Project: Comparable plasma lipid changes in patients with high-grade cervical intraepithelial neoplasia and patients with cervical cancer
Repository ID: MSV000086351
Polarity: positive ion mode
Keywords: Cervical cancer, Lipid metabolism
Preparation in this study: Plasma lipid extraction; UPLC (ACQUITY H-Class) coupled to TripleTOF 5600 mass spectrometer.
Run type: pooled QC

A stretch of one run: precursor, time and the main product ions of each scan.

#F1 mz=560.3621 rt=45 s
```text
59.060 : 4
128.957 : 4
560.364 : 100
```

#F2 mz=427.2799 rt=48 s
```text
59.059 : 5
59.067 : 11
427.282 : 100
```

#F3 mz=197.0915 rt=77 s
```text
56.964 : 16
113.031 : 100
113.034 : 51
137.906 : 33
152.925 : 67
155.078 : 67
155.087 : 51
155.115 : 33
197.092 : 67
```

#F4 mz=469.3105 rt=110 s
```text
59.064 : 5
59.070 : 5
184.065 : 11
184.076 : 17
284.177 : 5
324.944 : 5
401.271 : 5
469.304 : 50
469.310 : 100
```

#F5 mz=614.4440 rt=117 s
```text
223.080 : 7
597.478 : 14
614.440 : 100
614.450 : 65
```

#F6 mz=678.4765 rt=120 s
```text
450.768 : 3
617.130 : 3
617.326 : 3
617.411 : 3
618.141 : 3
618.250 : 3
618.861 : 3
634.078 : 3
661.460 : 7
678.473 : 100
```

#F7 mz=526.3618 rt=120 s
```text
227.197 : 22
327.202 : 22
468.294 : 22
468.309 : 100
509.354 : 22
509.392 : 34
526.362 : 45
526.368 : 45
```

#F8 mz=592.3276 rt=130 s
```text
176.994 : 8
557.464 : 15
568.338 : 23
592.319 : 100
```

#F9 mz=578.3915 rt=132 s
```text
184.074 : 16
519.278 : 8
519.951 : 8
520.322 : 60
520.331 : 73
520.338 : 93
520.344 : 93
520.351 : 81
578.387 : 60
578.397 : 100
```

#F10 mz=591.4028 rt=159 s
```text
496.342 : 10
533.316 : 10
533.322 : 24
533.345 : 71
533.351 : 85
533.358 : 61
533.365 : 44
533.371 : 17
591.398 : 100
591.408 : 79
```

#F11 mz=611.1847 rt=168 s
```text
258.244 : 5
611.184 : 79
611.190 : 100
```

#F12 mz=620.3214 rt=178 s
```text
456.147 : 4
497.312 : 4
560.269 : 4
620.316 : 100
620.327 : 83
```

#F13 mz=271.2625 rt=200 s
```text
57.040 : 3
271.260 : 100
```

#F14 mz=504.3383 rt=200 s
```text
59.065 : 4
445.268 : 12
482.371 : 8
504.332 : 54
504.338 : 100
```

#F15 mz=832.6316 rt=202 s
```text
104.099 : 4
832.626 : 88
832.639 : 100
```

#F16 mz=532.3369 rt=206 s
```text
130.160 : 5
254.106 : 5
340.856 : 5
426.890 : 5
428.951 : 5
435.366 : 5
446.231 : 5
473.270 : 11
491.174 : 11
532.340 : 100
```

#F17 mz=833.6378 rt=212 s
```text
490.392 : 5
592.377 : 5
773.679 : 5
789.840 : 5
790.345 : 5
792.515 : 5
793.183 : 5
797.786 : 5
833.634 : 78
833.646 : 100
```

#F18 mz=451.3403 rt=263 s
```text
58.889 : 5
59.061 : 28
60.069 : 11
451.337 : 61
451.343 : 100
```

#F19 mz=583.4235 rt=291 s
```text
59.065 : 7
439.135 : 7
445.279 : 7
499.203 : 7
581.611 : 14
583.425 : 100
583.432 : 50
```

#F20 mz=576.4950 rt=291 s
```text
279.225 : 22
279.232 : 33
559.463 : 28
559.470 : 45
559.483 : 28
559.520 : 11
576.491 : 67
576.501 : 100
```

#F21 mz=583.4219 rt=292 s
```text
59.060 : 6
117.117 : 6
437.827 : 6
461.211 : 6
461.837 : 6
477.168 : 6
477.819 : 6
479.021 : 6
583.414 : 86
583.428 : 100
```

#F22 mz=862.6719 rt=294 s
```text
133.081 : 4
803.190 : 4
817.015 : 4
862.669 : 59
862.678 : 100
```

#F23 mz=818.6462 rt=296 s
```text
265.147 : 4
818.640 : 100
818.652 : 86
```

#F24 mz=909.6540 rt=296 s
```text
59.062 : 6
865.973 : 13
909.647 : 100
909.655 : 73
909.664 : 66
```

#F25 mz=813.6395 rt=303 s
```text
356.201 : 6
743.389 : 6
813.630 : 100
813.646 : 81
```

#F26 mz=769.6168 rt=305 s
```text
769.502 : 13
769.569 : 17
769.585 : 35
769.596 : 69
769.604 : 100
769.616 : 83
769.624 : 69
769.632 : 26
769.643 : 26
770.063 : 17
```

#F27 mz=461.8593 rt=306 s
```text
341.010 : 27
429.088 : 33
429.097 : 40
429.105 : 27
445.109 : 87
445.118 : 93
445.124 : 100
445.133 : 60
445.139 : 46
461.865 : 67
```

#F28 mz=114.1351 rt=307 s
```text
55.039 : 100
55.063 : 100
57.082 : 100
69.072 : 100
70.072 : 100
71.023 : 100
72.056 : 100
79.057 : 100
85.943 : 100
86.060 : 100
```

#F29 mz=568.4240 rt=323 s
```text
187.144 : 8
476.364 : 16
551.439 : 8
568.423 : 87
568.429 : 100
```

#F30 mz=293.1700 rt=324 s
```text
101.056 : 100
```

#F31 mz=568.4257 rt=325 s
```text
551.455 : 26
568.422 : 100
```

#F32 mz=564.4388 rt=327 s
```text
81.075 : 4
104.109 : 4
416.934 : 4
416.986 : 4
444.899 : 4
456.869 : 4
564.435 : 100
```

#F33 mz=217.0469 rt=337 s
```text
98.976 : 25
111.115 : 16
129.127 : 16
158.009 : 100
158.018 : 67
217.048 : 50
```

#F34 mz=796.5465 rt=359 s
```text
104.120 : 4
778.534 : 15
796.539 : 66
796.555 : 100
```

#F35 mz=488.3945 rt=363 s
```text
327.250 : 100
327.261 : 65
471.369 : 8
488.395 : 98
```

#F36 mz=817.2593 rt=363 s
```text
59.062 : 7
783.567 : 14
817.258 : 99
817.266 : 100
```

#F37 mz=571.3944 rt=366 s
```text
117.089 : 14
562.915 : 43
563.411 : 28
571.391 : 100
571.398 : 43
```

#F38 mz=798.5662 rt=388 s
```text
780.536 : 11
780.548 : 24
780.564 : 24
781.528 : 7
798.564 : 100
798.576 : 39
```

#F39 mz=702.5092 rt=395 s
```text
184.068 : 6
702.507 : 100
702.518 : 73
```

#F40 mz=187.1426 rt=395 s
```text
60.080 : 50
88.020 : 100
127.959 : 100
128.087 : 100
145.090 : 100
145.102 : 100
169.959 : 100
```

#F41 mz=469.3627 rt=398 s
```text
60.076 : 3
133.089 : 3
385.015 : 3
409.284 : 3
429.367 : 7
469.356 : 71
469.366 : 100
```

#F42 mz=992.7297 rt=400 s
```text
315.185 : 6
992.723 : 56
992.732 : 100
```

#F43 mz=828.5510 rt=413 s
```text
184.065 : 3
828.546 : 100
828.555 : 82
```

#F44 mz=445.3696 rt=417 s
```text
59.064 : 20
59.070 : 13
59.077 : 13
202.959 : 13
341.031 : 13
403.359 : 20
428.381 : 13
445.369 : 100
445.375 : 60
```

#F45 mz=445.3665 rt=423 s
```text
59.061 : 13
59.066 : 20
341.010 : 20
428.383 : 27
428.398 : 20
429.097 : 20
445.363 : 87
445.372 : 100
```

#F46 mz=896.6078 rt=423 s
```text
619.803 : 5
707.353 : 5
791.076 : 5
792.781 : 5
799.347 : 5
805.843 : 5
852.777 : 10
896.595 : 80
896.603 : 71
896.612 : 100
```

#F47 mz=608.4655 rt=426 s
```text
59.067 : 4
608.462 : 100
608.469 : 88
```

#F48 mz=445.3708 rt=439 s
```text
59.059 : 16
59.064 : 37
289.288 : 10
428.379 : 21
445.365 : 100
445.377 : 69
```

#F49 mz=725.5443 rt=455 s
```text
666.485 : 4
702.535 : 4
702.561 : 9
702.572 : 9
702.583 : 9
725.545 : 73
725.553 : 100
```

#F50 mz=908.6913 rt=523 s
```text
807.545 : 50
807.561 : 100
807.569 : 50
807.577 : 62
850.595 : 24
886.541 : 38
908.692 : 74
```

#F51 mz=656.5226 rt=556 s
```text
335.251 : 6
337.271 : 15
337.279 : 9
621.475 : 6
639.479 : 6
639.514 : 9
656.519 : 100
656.526 : 72
```

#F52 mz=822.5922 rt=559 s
```text
184.072 : 8
786.594 : 6
822.581 : 87
822.593 : 100
822.601 : 74
```

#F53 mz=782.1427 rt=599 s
```text
184.078 : 28
766.558 : 58
766.570 : 100
766.581 : 58
766.593 : 44
775.582 : 28
```

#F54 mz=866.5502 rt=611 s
```text
721.489 : 25
721.504 : 22
721.520 : 36
808.574 : 18
866.547 : 86
866.556 : 100
```

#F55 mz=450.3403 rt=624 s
```text
59.059 : 15
59.063 : 30
59.067 : 20
59.076 : 5
60.065 : 5
60.075 : 5
60.083 : 5
84.082 : 5
450.335 : 55
450.341 : 100
```

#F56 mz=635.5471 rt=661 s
```text
337.273 : 7
338.276 : 22
600.499 : 17
600.506 : 14
618.508 : 22
618.518 : 22
618.525 : 24
618.532 : 14
635.542 : 100
635.553 : 70
```

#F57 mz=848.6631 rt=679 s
```text
790.590 : 66
790.606 : 62
790.618 : 57
848.654 : 93
848.663 : 100
```

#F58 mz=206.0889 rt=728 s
```text
56.969 : 5
146.914 : 14
146.919 : 9
146.922 : 9
149.019 : 43
149.024 : 48
149.028 : 24
150.025 : 100
150.031 : 29
206.088 : 24
```

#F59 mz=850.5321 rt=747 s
```text
790.474 : 62
790.498 : 74
790.514 : 100
790.530 : 74
850.532 : 74
850.544 : 62
```

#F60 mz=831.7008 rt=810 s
```text
184.072 : 4
831.691 : 100
831.703 : 74
831.711 : 58
```

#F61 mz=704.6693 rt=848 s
```text
59.064 : 17
687.562 : 11
704.669 : 100
704.676 : 70
```

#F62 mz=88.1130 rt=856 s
```text
88.110 : 17
88.112 : 49
88.113 : 100
88.114 : 87
88.116 : 46
88.117 : 15
```

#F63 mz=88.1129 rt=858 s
```text
88.076 : 1
88.110 : 18
88.112 : 50
88.113 : 100
88.114 : 84
88.116 : 47
88.117 : 16
```

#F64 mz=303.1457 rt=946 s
```text
59.063 : 3
228.181 : 6
242.993 : 6
286.225 : 6
303.143 : 62
303.148 : 100
```

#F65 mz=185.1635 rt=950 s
```text
84.080 : 23
84.086 : 31
100.114 : 15
126.091 : 23
142.934 : 15
157.099 : 15
166.963 : 23
167.140 : 15
167.974 : 23
185.162 : 100
```

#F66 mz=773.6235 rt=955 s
```text
773.585 : 29
773.593 : 34
773.601 : 48
773.620 : 57
773.632 : 100
773.640 : 66
773.659 : 52
773.671 : 24
773.691 : 29
773.734 : 24
```

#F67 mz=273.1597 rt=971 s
```text
59.062 : 16
215.006 : 33
273.162 : 100
```

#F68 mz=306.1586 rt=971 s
```text
59.066 : 2
82.946 : 2
220.911 : 5
220.940 : 2
220.966 : 2
223.115 : 2
289.277 : 5
306.155 : 41
306.160 : 100
```

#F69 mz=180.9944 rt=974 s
```text
122.973 : 58
122.976 : 86
139.996 : 100
140.001 : 72
163.995 : 44
180.997 : 86
```

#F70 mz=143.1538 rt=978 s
```text
59.062 : 5
60.045 : 11
84.079 : 11
84.084 : 17
97.102 : 11
101.106 : 17
143.150 : 45
143.155 : 100
```

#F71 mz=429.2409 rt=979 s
```text
59.060 : 21
59.066 : 16
173.031 : 10
371.163 : 10
429.237 : 100
429.246 : 63
```

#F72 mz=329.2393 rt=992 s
```text
174.989 : 36
174.995 : 29
250.996 : 22
252.992 : 29
252.996 : 64
271.006 : 22
329.239 : 100
```

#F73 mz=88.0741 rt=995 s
```text
88.073 : 1
88.110 : 14
88.111 : 44
88.113 : 89
88.114 : 100
88.115 : 47
88.117 : 14
```

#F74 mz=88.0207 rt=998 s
```text
88.110 : 13
88.111 : 48
88.113 : 100
88.114 : 97
88.115 : 45
88.117 : 18
```

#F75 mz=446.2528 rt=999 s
```text
59.060 : 49
59.065 : 76
59.069 : 49
60.066 : 49
405.216 : 49
430.083 : 100
```

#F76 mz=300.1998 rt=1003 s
```text
89.061 : 10
133.082 : 10
177.115 : 15
283.162 : 20
283.167 : 55
283.174 : 85
283.178 : 100
283.186 : 40
300.196 : 75
300.201 : 90
```

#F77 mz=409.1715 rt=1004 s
```text
244.958 : 18
351.166 : 11
351.174 : 18
351.222 : 11
409.171 : 94
409.177 : 100
```

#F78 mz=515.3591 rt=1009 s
```text
329.218 : 15
457.272 : 10
457.281 : 20
457.287 : 20
457.293 : 35
457.299 : 100
457.311 : 70
457.329 : 20
515.359 : 55
```

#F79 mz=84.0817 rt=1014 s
```text
84.046 : 5
84.078 : 75
84.081 : 100
84.089 : 30
```

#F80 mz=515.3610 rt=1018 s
```text
329.208 : 17
419.229 : 9
457.284 : 26
457.290 : 44
457.297 : 100
457.306 : 87
457.312 : 39
457.324 : 26
515.356 : 35
```

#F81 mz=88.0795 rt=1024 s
```text
88.110 : 15
88.112 : 43
88.113 : 100
88.114 : 97
88.116 : 45
88.117 : 15
```

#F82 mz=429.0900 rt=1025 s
```text
59.062 : 100
429.094 : 65
```

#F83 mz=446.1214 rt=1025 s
```text
59.062 : 100
59.066 : 51
387.892 : 33
429.383 : 33
430.081 : 33
430.092 : 67
446.120 : 84
```

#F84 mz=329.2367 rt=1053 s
```text
98.979 : 18
174.993 : 35
176.982 : 18
252.995 : 41
253.001 : 47
329.232 : 41
329.239 : 100
```

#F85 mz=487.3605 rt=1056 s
```text
429.260 : 59
429.266 : 78
429.272 : 82
429.281 : 63
429.290 : 32
487.358 : 63
487.364 : 100
```

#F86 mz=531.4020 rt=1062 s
```text
531.327 : 25
531.350 : 30
531.370 : 40
531.379 : 90
531.386 : 100
531.396 : 90
531.409 : 60
531.415 : 35
531.428 : 55
531.454 : 25
```

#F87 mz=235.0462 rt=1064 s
```text
116.975 : 14
133.999 : 9
158.000 : 9
175.029 : 100
175.033 : 38
176.993 : 9
235.047 : 67
```

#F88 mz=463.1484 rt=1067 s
```text
179.025 : 22
342.008 : 29
430.090 : 29
446.109 : 93
446.121 : 93
446.127 : 86
446.136 : 50
463.145 : 100
```

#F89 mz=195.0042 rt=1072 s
```text
88.116 : 28
89.062 : 43
120.980 : 71
120.983 : 57
133.081 : 28
148.986 : 28
166.956 : 28
177.091 : 57
195.001 : 100
195.005 : 85
```

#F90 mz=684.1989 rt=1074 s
```text
623.988 : 9
639.950 : 9
684.191 : 86
684.206 : 100
```

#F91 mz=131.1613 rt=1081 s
```text
57.070 : 4
60.046 : 9
60.057 : 4
69.041 : 4
73.065 : 4
74.101 : 4
75.096 : 4
89.121 : 9
131.158 : 52
131.161 : 100
```

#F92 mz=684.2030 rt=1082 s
```text
341.015 : 9
439.831 : 4
454.904 : 4
498.777 : 4
509.656 : 4
515.911 : 4
516.784 : 4
653.325 : 9
684.198 : 87
684.213 : 100
```

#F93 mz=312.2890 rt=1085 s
```text
171.133 : 5
175.143 : 5
181.170 : 5
245.225 : 10
263.227 : 8
263.236 : 13
263.240 : 10
277.254 : 5
295.262 : 15
312.289 : 100
```

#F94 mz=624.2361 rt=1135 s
```text
295.105 : 13
566.423 : 13
607.142 : 6
607.187 : 13
624.229 : 76
624.236 : 100
624.243 : 89
```

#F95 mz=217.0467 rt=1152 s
```text
69.070 : 20
98.972 : 20
129.123 : 20
155.071 : 20
158.007 : 60
158.013 : 100
158.016 : 90
158.020 : 70
175.991 : 20
217.048 : 90
```

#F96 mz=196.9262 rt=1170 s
```text
152.929 : 76
155.084 : 100
155.087 : 76
196.930 : 100
```

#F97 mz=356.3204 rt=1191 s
```text
59.060 : 26
59.066 : 26
161.091 : 26
249.180 : 63
249.184 : 100
249.189 : 100
249.193 : 74
311.940 : 26
339.304 : 26
```
